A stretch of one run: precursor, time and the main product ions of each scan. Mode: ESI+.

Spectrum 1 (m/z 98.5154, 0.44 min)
(97.0085,8)
(95.9528,8)
(93.9534,4)
(92.9840,5)
(90.9483,15)
(88.9536,5)
(87.9886,3)
(86.9930,5)
(85.0508,3)
(81.9366,5)
(72.9369,5)
(71.9499,4)
(71.9311,7)
(62.9900,28)
(61.9263,4)
(59.9300,12)
(58.0287,3)
(57.9348,21)
(56.9651,55)
(56.9344,5)
(56.0501,6)
(55.9342,100)
(54.9390,3)
(54.0340,3)
(53.9391,11)
(53.0300,3)
(44.9814,5)

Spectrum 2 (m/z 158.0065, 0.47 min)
(126.9689,21)
(125.9611,13)
(125.0026,4)
(123.9450,2)
(108.9582,41)
(106.9632,3)
(97.0076,100)
(91.0536,3)
(90.9475,9)
(78.9971,4)
(76.9282,4)
(74.9313,6)
(72.9371,8)
(71.9290,5)
(70.0657,4)
(56.9648,6)
(55.9345,24)

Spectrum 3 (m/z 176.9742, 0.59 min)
(174.9851,21)
(152.0234,6)
(150.9760,5)
(146.9326,23)
(138.9919,15)
(138.0339,8)
(134.0118,6)
(131.9748,6)
(128.9202,6)
(126.9688,13)
(125.9828,6)
(125.9624,7)
(123.9440,5)
(117.0703,9)
(116.0610,8)
(115.0540,76)
(110.9958,8)
(109.9781,9)
(108.9586,23)
(107.9729,9)
(105.0701,6)
(97.0078,43)
(92.9011,27)
(92.0573,8)
(91.0542,100)
(89.0387,5)
(84.9597,10)
(79.0538,7)
(76.9280,10)
(74.9309,17)
(65.0381,11)
(62.9297,5)
(57.9344,5)
(56.9647,62)
(55.9350,11)
(53.0389,9)

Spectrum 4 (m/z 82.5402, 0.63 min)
(79.9718,4)
(79.0063,7)
(78.0098,4)
(77.0086,19)
(74.9756,3)
(71.9513,19)
(65.9259,2)
(62.9906,4)
(60.9955,4)
(59.9986,3)
(58.9974,9)
(56.9650,100)
(55.9342,21)
(54.9372,3)

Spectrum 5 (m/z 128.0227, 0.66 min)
(125.9842,33)
(125.9607,5)
(123.0137,6)
(120.9802,3)
(110.9975,4)
(107.9732,14)
(97.9842,4)
(97.0075,57)
(95.0204,3)
(92.9860,6)
(89.9622,8)
(88.9787,3)
(84.9593,5)
(74.9751,6)
(71.9518,53)
(63.9285,6)
(60.9575,4)
(57.9349,2)
(56.9650,100)
(56.0492,3)
(55.9346,11)

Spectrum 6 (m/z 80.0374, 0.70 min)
(77.9896,10)
(77.0082,16)
(75.0233,6)
(74.9787,9)
(71.9515,9)
(63.9973,29)
(63.9280,5)
(62.9901,17)
(62.9480,9)
(60.9623,9)
(58.9979,13)
(56.9650,100)
(55.9355,43)
(53.9991,8)
(53.9396,6)
(49.9616,7)
(46.9955,41)
(44.9801,7)

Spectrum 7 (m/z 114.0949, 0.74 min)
(110.9580,3)
(109.9588,4)
(108.9581,100)
(107.9422,3)
(106.9635,6)
(98.9407,3)
(97.0071,6)
(90.9477,12)
(81.0008,2)
(80.9301,3)
(74.9303,6)
(72.9366,19)
(70.0652,3)
(68.0493,6)
(68.0244,2)
(67.9249,4)
(66.9377,3)
(65.9254,4)
(64.9274,3)
(63.9282,10)
(62.9909,4)
(62.9292,3)
(59.9306,11)
(59.0603,14)
(58.0654,8)
(57.9349,4)
(57.0339,8)
(56.9650,6)
(56.0499,15)
(55.9345,64)
(55.0412,5)
(55.0181,8)
(54.0343,8)
(53.9393,4)

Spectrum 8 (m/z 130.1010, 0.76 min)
(126.9248,2)
(125.9837,3)
(125.9612,6)
(123.9463,2)
(120.0239,3)
(115.0179,2)
(110.9970,2)
(108.9574,6)
(99.0029,9)
(97.0075,100)
(90.9037,3)
(85.0766,2)
(83.0603,2)
(78.9971,2)
(73.0286,3)
(72.0444,6)
(71.0605,16)
(71.0490,4)
(70.0656,5)
(68.0488,2)
(62.9290,7)
(59.0603,21)
(58.0654,24)
(56.9649,14)
(56.0495,29)
(55.9346,13)
(55.0182,19)
(54.0335,8)
(45.0449,3)
(45.0340,12)

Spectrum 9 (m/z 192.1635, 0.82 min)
(99.0997,4)
(98.0964,45)
(96.0808,5)
(94.0650,2)
(84.0807,4)
(83.0727,3)
(82.0650,5)
(81.0698,9)
(81.0570,2)
(79.0541,9)
(72.0808,3)
(70.0652,35)
(69.0699,3)
(68.0494,8)
(60.0526,4)
(59.0492,100)
(58.0652,15)
(57.0573,2)
(56.0496,27)
(55.0543,9)
(53.0388,3)

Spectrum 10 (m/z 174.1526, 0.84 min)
(149.9839,4)
(138.9919,3)
(138.0345,9)
(131.9758,4)
(126.9684,5)
(125.9607,6)
(120.0235,3)
(108.9584,20)
(108.0808,3)
(106.9789,4)
(98.0965,28)
(97.0072,23)
(96.0804,8)
(94.0644,7)
(91.0536,3)
(84.9595,3)
(84.0804,8)
(84.0446,3)
(82.0647,9)
(81.0698,6)
(80.0495,5)
(79.0540,10)
(70.0652,36)
(68.0497,14)
(67.0542,3)
(60.0437,3)
(59.0492,100)
(58.0651,19)
(57.0567,4)
(56.9648,10)
(56.0496,32)
(55.9343,8)
(55.0543,9)
(54.0343,4)
(53.0385,5)
(53.0026,4)

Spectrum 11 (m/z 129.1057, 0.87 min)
(126.9688,4)
(125.9846,3)
(125.9601,17)
(123.9452,3)
(118.9423,3)
(110.9963,6)
(108.9586,12)
(107.9725,3)
(99.0042,5)
(97.9911,5)
(97.0073,100)
(95.0179,3)
(95.0085,6)
(92.9855,6)
(88.0758,3)
(86.9930,5)
(85.0758,7)
(84.0801,4)
(78.9975,6)
(77.9883,3)
(74.9767,4)
(71.9515,4)
(71.9293,6)
(70.0648,10)
(62.9899,18)
(62.9285,3)
(60.9584,3)
(59.0734,4)
(58.0652,55)
(57.9351,3)
(57.0568,3)
(56.9649,70)
(56.0498,10)
(55.9344,19)
(46.9950,4)
(45.0337,8)

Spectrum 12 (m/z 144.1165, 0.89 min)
(138.9921,24)
(126.9691,14)
(125.9842,18)
(123.9635,3)
(121.9665,4)
(120.9821,6)
(110.9972,7)
(108.9583,30)
(107.9734,9)
(102.9695,3)
(100.9485,6)
(99.0918,9)
(99.0034,12)
(98.9498,19)
(97.0075,41)
(92.9859,8)
(88.0759,3)
(84.9594,14)
(74.9753,8)
(71.9518,29)
(71.0600,9)
(70.0648,13)
(64.9271,11)
(63.9982,4)
(62.9291,69)
(60.0434,3)
(59.0609,29)
(59.0497,6)
(58.0654,6)
(56.9649,100)
(56.9422,4)
(56.0499,18)
(55.9345,9)
(55.0180,27)
(53.0391,4)
(45.0339,6)

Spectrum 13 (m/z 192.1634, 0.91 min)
(108.0810,2)
(99.1000,3)
(98.0964,41)
(96.0807,6)
(94.0649,3)
(84.0806,4)
(83.0729,2)
(82.0652,6)
(81.0698,8)
(81.0572,3)
(79.0541,9)
(72.0807,3)
(70.0651,34)
(69.0699,3)
(68.0495,7)
(62.9290,3)
(60.0526,4)
(59.0492,100)
(58.0653,15)
(57.0569,3)
(56.9649,5)
(56.0496,27)
(55.0544,8)
(53.0387,3)

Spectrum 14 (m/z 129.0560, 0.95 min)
(126.9685,4)
(125.9838,4)
(125.9606,8)
(108.9584,4)
(99.0031,3)
(98.9494,2)
(97.0076,100)
(85.0762,6)
(78.9971,4)
(71.9530,4)
(71.9287,3)
(70.0655,8)
(68.0500,2)
(62.9905,2)
(62.9287,4)
(60.9577,3)
(58.0652,10)
(56.9649,22)
(56.0499,5)
(55.9344,15)
(45.0334,6)

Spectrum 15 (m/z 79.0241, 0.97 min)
(79.0249,7)
(76.5158,12)
(74.9757,8)
(71.9520,7)
(63.9973,28)
(62.9901,52)
(57.9378,5)
(56.9648,100)
(55.9340,15)
(54.9366,4)
(48.9910,5)
(47.9661,14)
(47.4721,3)
(47.4461,6)
(46.9950,82)
(45.9876,14)
(44.9793,37)

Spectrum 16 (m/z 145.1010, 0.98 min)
(138.9914,25)
(126.9681,7)
(125.9831,22)
(123.9645,3)
(121.9655,11)
(120.9818,9)
(110.9970,6)
(108.9592,8)
(107.9731,7)
(102.9701,5)
(100.9479,21)
(99.0916,31)
(99.0031,14)
(98.9499,30)
(97.0077,60)
(89.9613,5)
(88.0754,9)
(84.9590,7)
(84.0683,4)
(83.0607,4)
(74.9756,4)
(71.9517,26)
(71.0603,6)
(70.0654,24)
(65.0385,3)
(64.9272,43)
(62.9291,100)
(59.0604,10)
(59.0489,6)
(58.0653,8)
(56.9648,87)
(56.0496,32)
(55.9351,4)
(55.0179,5)
(53.0388,3)
(45.0341,6)

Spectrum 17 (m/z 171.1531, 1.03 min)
(144.9354,3)
(138.9918,3)
(126.9690,3)
(125.9608,4)
(122.0968,6)
(115.0537,3)
(109.0757,8)
(108.9589,9)
(107.0732,3)
(105.0698,3)
(99.0037,4)
(98.0961,10)
(97.0075,39)
(95.0604,4)
(94.0648,7)
(91.0539,4)
(90.9033,5)
(84.9591,3)
(82.0652,4)
(81.0698,4)
(81.0574,4)
(80.0494,8)
(79.0540,6)
(70.0653,11)
(68.0492,8)
(67.0545,6)
(59.0491,14)
(58.0652,100)
(57.0575,4)
(56.9649,21)
(56.0495,13)
(55.9345,4)
(55.0544,25)
(55.0182,4)
(53.0389,8)
(45.0337,7)

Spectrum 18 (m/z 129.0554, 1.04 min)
(125.9833,2)
(125.9605,5)
(123.9451,2)
(120.0228,2)
(110.9962,2)
(108.9580,3)
(99.0029,2)
(97.0074,100)
(92.9855,2)
(88.0753,3)
(85.0751,4)
(78.9968,4)
(71.9518,3)
(70.0648,6)
(62.9291,5)
(60.0446,5)
(58.0655,4)
(56.9649,30)
(56.0493,7)
(55.9346,11)
(45.0337,4)

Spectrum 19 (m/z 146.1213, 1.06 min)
(138.9917,13)
(126.9690,3)
(125.9837,18)
(123.9644,4)
(122.0197,2)
(121.9655,5)
(120.9807,3)
(117.0140,3)
(110.9960,4)
(108.9586,3)
(107.9733,6)
(102.9706,2)
(100.9487,13)
(100.0945,2)
(99.0917,30)
(99.0033,11)
(98.9504,30)
(97.0074,54)
(92.9860,4)
(91.0546,4)
(88.0763,6)
(86.0599,3)
(84.9594,8)
(84.0683,3)
(83.0599,2)
(74.9755,5)
(71.9515,14)
(70.0653,25)
(68.0505,3)
(64.9273,39)
(62.9290,100)
(58.0652,18)
(56.9649,52)
(56.0497,31)
(55.9348,4)
(45.0337,7)

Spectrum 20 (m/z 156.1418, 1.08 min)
(126.9687,13)
(125.9612,7)
(125.0029,2)
(116.9659,2)
(108.9581,22)
(106.9626,2)
(97.0075,100)
(90.9484,5)
(78.9965,3)
(74.9306,4)
(72.9365,4)
(71.9520,2)
(70.0651,3)
(58.0653,20)
(56.9650,10)
(56.0495,2)
(55.9348,8)

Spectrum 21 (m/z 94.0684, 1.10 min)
(78.0453,2)
(77.0386,9)
(77.0084,4)
(65.0388,2)
(63.9279,2)
(62.9288,7)
(59.9297,5)
(56.9651,9)
(53.0384,8)
(53.0025,4)
(52.0266,4)
(51.0232,100)
(50.0154,5)

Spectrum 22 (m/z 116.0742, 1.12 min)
(112.9538,2)
(110.9957,7)
(108.9585,100)
(107.9756,3)
(104.9079,2)
(99.0118,6)
(97.9841,4)
(97.0071,29)
(95.0181,3)
(92.9852,4)
(91.0537,2)
(90.9478,23)
(88.9782,3)
(82.9275,3)
(74.9750,2)
(74.9302,2)
(72.9369,17)
(71.9524,4)
(71.0497,3)
(65.9249,3)
(63.9290,3)
(60.0445,3)
(59.9312,3)
(58.0654,27)
(58.0279,3)
(57.9347,5)
(57.0539,2)
(56.9647,52)
(56.0495,27)
(56.0257,11)
(55.9345,72)
(55.0539,3)
(55.0290,4)
(53.0028,4)
(45.0344,7)
(44.9794,4)

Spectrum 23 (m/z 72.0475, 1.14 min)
(56.9643,100)
(55.9361,74)

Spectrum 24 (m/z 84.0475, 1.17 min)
(79.9736,4)
(77.0084,3)
(74.9753,7)
(71.9522,28)
(68.0493,3)
(62.9907,2)
(59.0372,3)
(58.9613,3)
(57.9356,2)
(56.9648,100)
(56.0484,3)
(55.9346,31)
(54.9370,4)
(53.9395,7)
(53.0014,3)
(46.9741,3)
(45.9863,3)

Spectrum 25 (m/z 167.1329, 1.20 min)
(138.9915,32)
(136.0455,2)
(125.9837,8)
(123.0915,7)
(120.9809,8)
(107.9737,2)
(102.9705,4)
(98.0711,8)
(97.0758,20)
(97.0071,2)
(96.0809,15)
(95.0604,7)
(94.0652,3)
(84.9598,16)
(83.0608,2)
(82.0520,4)
(81.0570,8)
(81.0447,4)
(80.0494,22)
(79.0543,5)
(72.0685,5)
(71.9516,15)
(71.0603,13)
(70.0651,27)
(69.0574,31)
(68.0495,23)
(65.0386,2)
(57.0450,4)
(56.9648,36)
(56.0497,17)
(55.0545,5)
(55.0373,3)
(54.0339,100)
(53.0386,7)
(45.0452,6)

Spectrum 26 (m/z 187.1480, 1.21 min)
(174.9835,6)
(154.9637,6)
(152.0221,5)
(148.9616,6)
(138.9912,49)
(136.9531,5)
(136.0471,4)
(131.9732,5)
(126.9690,26)
(125.9824,5)
(125.9607,9)
(125.9452,5)
(121.9663,26)
(120.9813,11)
(118.9422,4)
(108.9585,39)
(107.9732,4)
(102.9696,4)
(98.9502,8)
(91.0544,9)
(90.9473,6)
(84.9594,24)
(84.0821,3)
(81.0688,6)
(79.0539,5)
(72.9366,6)
(71.9520,9)
(70.0649,7)
(67.0543,10)
(62.9291,25)
(58.0652,100)
(57.9347,5)
(56.9647,32)
(56.9431,8)
(55.9346,16)
(55.0544,4)

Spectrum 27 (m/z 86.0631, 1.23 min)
(79.9738,17)
(71.9511,24)
(67.9226,3)
(64.9542,5)
(60.9563,3)
(60.0125,3)
(58.0297,4)
(56.9648,100)
(56.9349,4)
(56.0500,14)
(55.9345,45)
(55.0416,3)
(55.0370,4)
(55.0276,4)
(53.9398,28)
(51.9406,4)
(46.0658,3)
(45.0521,4)

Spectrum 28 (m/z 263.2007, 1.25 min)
(199.9276,10)
(194.9480,9)
(191.0220,10)
(188.0214,7)
(174.9849,6)
(174.1476,11)
(156.1378,25)
(153.0058,12)
(138.9915,49)
(134.9954,8)
(130.0866,21)
(129.0696,6)
(123.9651,8)
(121.9666,9)
(120.9807,12)
(116.1059,11)
(114.0912,11)
(110.9971,6)
(108.9582,6)
(105.0704,12)
(99.1010,6)
(98.9749,10)
(98.0965,100)
(96.0804,16)
(91.0539,13)
(84.9595,24)
(81.0698,20)
(79.0539,7)
(72.0443,46)
(70.0662,10)
(69.0701,7)
(59.0492,45)
(57.0701,10)
(56.9648,13)
(56.0502,16)
(55.0545,13)

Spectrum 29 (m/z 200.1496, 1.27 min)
(194.9916,6)
(176.9809,7)
(174.9848,35)
(153.9558,10)
(149.9840,11)
(146.9607,15)
(138.9910,18)
(132.9588,9)
(131.9745,24)
(128.9500,6)
(126.9688,62)
(125.9612,66)
(125.0020,16)
(123.9445,11)
(110.9966,11)
(108.9584,100)
(107.9503,6)
(105.0699,9)
(97.0073,80)
(91.0541,42)
(90.9477,27)
(89.9398,6)
(84.9594,13)
(81.0699,28)
(79.0547,15)
(74.9305,8)
(72.9372,26)
(71.9292,9)
(67.0541,10)
(65.0384,11)
(60.0456,7)
(56.9650,40)
(55.9346,90)
(55.0546,7)
(53.9395,6)
(53.0385,9)

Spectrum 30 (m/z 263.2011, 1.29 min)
(174.1493,12)
(157.1423,3)
(156.1384,21)
(138.9920,12)
(130.0862,24)
(116.1067,14)
(114.0913,12)
(112.1134,2)
(99.1003,10)
(98.0964,100)
(96.0808,9)
(94.0646,3)
(91.0531,2)
(84.9592,5)
(82.0643,2)
(81.0691,9)
(79.0538,7)
(73.0483,2)
(72.0443,53)
(70.0654,17)
(69.0696,4)
(68.0499,4)
(59.0494,38)
(58.0657,6)
(57.0702,2)
(56.9647,8)
(56.0492,13)
(55.0543,11)

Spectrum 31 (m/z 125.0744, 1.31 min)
(120.9805,5)
(117.9561,5)
(110.9962,12)
(108.9576,12)
(107.9732,17)
(104.9068,2)
(102.9715,3)
(100.9484,2)
(99.9470,2)
(97.9840,12)
(97.0071,4)
(96.0434,2)
(92.9854,9)
(90.9465,3)
(89.9615,6)
(88.9784,8)
(84.9594,4)
(81.9368,3)
(80.0502,7)
(79.0549,2)
(74.9752,6)
(72.9369,3)
(72.0460,2)
(71.9518,35)
(70.0284,4)
(64.9270,4)
(57.9344,4)
(56.9649,100)
(56.9359,2)
(55.9346,40)
(54.0338,2)
(53.9403,3)
(53.0392,5)

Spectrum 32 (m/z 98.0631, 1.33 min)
(95.9983,10)
(93.9550,3)
(90.9475,9)
(89.9613,3)
(86.9922,14)
(81.9387,9)
(80.9731,4)
(77.9878,3)
(74.9757,10)
(72.9391,4)
(71.9509,7)
(67.9240,9)
(63.9436,3)
(63.0115,4)
(62.9907,42)
(59.9301,6)
(57.9352,23)
(56.9648,61)
(56.0495,8)
(55.9345,100)
(55.0549,5)
(54.0340,4)
(53.0016,4)
(46.9956,3)

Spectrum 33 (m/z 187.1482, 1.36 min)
(174.9855,12)
(154.9648,10)
(152.0240,10)
(150.9767,7)
(148.9608,18)
(138.9917,91)
(136.9534,12)
(131.9742,14)
(126.9689,59)
(125.9829,15)
(125.9610,17)
(125.9460,8)
(123.9455,9)
(121.9662,46)
(120.9814,38)
(116.9727,10)
(110.9960,6)
(108.9583,100)
(107.9733,8)
(106.9637,8)
(102.9704,12)
(98.9497,18)
(97.0087,11)
(91.0544,11)
(90.9474,18)
(84.9596,48)
(72.9369,17)
(71.9521,17)
(67.0542,9)
(62.9292,71)
(58.0651,31)
(57.9347,8)
(56.9649,79)
(56.9425,13)
(55.9342,44)
(55.0543,11)

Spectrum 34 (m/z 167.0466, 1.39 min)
(162.0080,2)
(157.0030,2)
(138.9917,100)
(136.0455,5)
(125.9835,29)
(123.0931,2)
(120.9811,28)
(116.9657,8)
(110.9967,5)
(108.9587,4)
(107.9729,14)
(102.9708,13)
(97.0760,2)
(97.0077,6)
(92.9859,4)
(91.0540,7)
(89.9619,6)
(84.9595,55)
(80.0485,3)
(79.0549,3)
(74.9762,4)
(71.9518,40)
(70.0659,2)
(69.0575,3)
(56.9649,94)
(56.0493,3)
(55.0544,3)
(54.0338,15)
(53.0390,7)
(45.0351,2)

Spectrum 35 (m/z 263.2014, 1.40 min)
(174.1495,10)
(157.1434,3)
(156.1388,16)
(153.0081,4)
(152.0226,4)
(138.9917,18)
(130.0859,21)
(122.0586,2)
(120.9804,4)
(116.1073,10)
(114.0914,10)
(112.1129,3)
(105.0702,3)
(102.9697,3)
(99.1009,7)
(98.9744,3)
(98.0963,100)
(97.9903,3)
(96.0809,5)
(91.0535,4)
(84.9597,12)
(82.0644,5)
(81.0699,10)
(79.0542,6)
(73.0470,2)
(72.0444,42)
(70.0651,8)
(69.0697,4)
(68.0499,2)
(59.0492,41)
(58.0651,6)
(56.9646,15)
(56.0494,8)
(55.9345,3)
(55.0544,10)
(55.0178,3)

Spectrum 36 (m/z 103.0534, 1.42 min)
(99.0034,22)
(98.9508,8)
(97.9842,45)
(97.0276,4)
(97.0169,10)
(97.0075,65)
(96.0201,5)
(95.0156,5)
(90.0192,4)
(88.9784,18)
(88.0235,11)
(87.9813,8)
(86.9942,5)
(79.9735,7)
(79.0173,6)
(78.9990,3)
(77.0079,3)
(74.9753,8)
(71.9513,5)
(65.0377,4)
(64.9265,4)
(63.9263,4)
(62.9890,4)
(62.9290,10)
(60.9880,6)
(60.9560,5)
(56.9648,100)
(56.0263,4)
(55.9330,8)
(55.0178,4)
(54.0339,6)
(51.0235,6)
(47.9525,4)
(45.0334,4)
(44.9816,4)

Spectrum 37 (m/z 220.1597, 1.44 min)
(190.9517,10)
(153.0094,10)
(151.0983,8)
(138.9916,44)
(131.9733,10)
(129.0680,8)
(123.0921,10)
(120.9809,9)
(119.0854,18)
(110.9965,13)
(108.9580,22)
(107.0848,10)
(105.0699,23)
(98.9753,8)
(97.9927,7)
(97.0758,8)
(96.0804,18)
(95.0857,16)
(93.0697,14)
(92.9865,10)
(91.0533,35)
(84.9601,30)
(81.0707,20)
(80.0495,11)
(79.0546,14)
(79.0210,8)
(70.0647,14)
(69.0580,13)
(67.0533,17)
(56.9651,100)
(56.0492,8)
(55.9351,7)
(55.0547,11)
(55.0176,9)
(54.0338,16)
(53.0388,8)

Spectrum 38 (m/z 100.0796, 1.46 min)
(97.9912,2)
(97.0075,38)
(95.9979,3)
(95.0304,4)
(95.0095,5)
(92.9868,6)
(90.9470,12)
(88.0226,2)
(86.9930,15)
(86.0048,3)
(85.0772,3)
(81.9379,5)
(80.0123,3)
(78.9966,5)
(77.9876,7)
(76.9626,2)
(74.9740,7)
(72.9381,4)
(70.0124,3)
(64.9833,2)
(62.9898,31)
(59.9294,7)
(58.0293,6)
(57.9351,10)
(56.9649,100)
(56.0497,3)
(55.9345,46)
(54.0344,3)
(47.9647,2)
(46.9958,3)

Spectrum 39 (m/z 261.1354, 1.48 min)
(248.9436,4)
(234.9555,4)
(228.9001,4)
(208.9654,5)
(190.9528,9)
(174.9837,6)
(174.1497,13)
(156.1379,17)
(149.0123,5)
(138.9916,36)
(133.1012,5)
(130.0862,9)
(123.9668,4)
(121.9655,4)
(120.9805,10)
(116.1071,11)
(114.0905,11)
(110.9973,6)
(108.9584,7)
(98.0964,100)
(97.9899,4)
(96.0821,6)
(91.0550,10)
(88.0396,5)
(84.9596,20)
(81.0703,14)
(76.9288,5)
(72.0448,41)
(70.0642,7)
(69.0705,7)
(59.0494,27)
(58.0650,7)
(57.0328,4)
(56.9650,20)
(56.0495,10)
(55.0545,11)

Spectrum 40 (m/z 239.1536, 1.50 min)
(219.9311,3)
(206.9409,2)
(204.9447,8)
(203.9395,16)
(201.9224,4)
(186.9334,4)
(179.0247,2)
(168.9270,3)
(152.0231,3)
(138.9910,18)
(136.0465,3)
(129.0690,2)
(128.0614,3)
(126.9686,4)
(123.9457,3)
(121.9671,3)
(120.9813,4)
(119.0843,3)
(117.0699,3)
(115.0556,3)
(105.0694,5)
(98.9749,3)
(95.0863,4)
(93.0707,4)
(91.0540,9)
(89.0609,4)
(84.9600,17)
(81.0699,6)
(79.0547,4)
(70.0692,3)
(69.0691,3)
(67.0546,4)
(56.9649,10)
(55.9343,7)
(55.0540,3)
(45.0339,100)

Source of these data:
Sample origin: Psiadia lucida
Preparation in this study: Plant extracts in hexane or methanol; LC-MS/MS with collision energies of 20 and 40 eV; different injection volumes.
Extract: hexane extract
Title: LC-MS/MS analysis of Psiadia lucida from Madagascar
Keywords: Psiadia, lucida, Madagascar
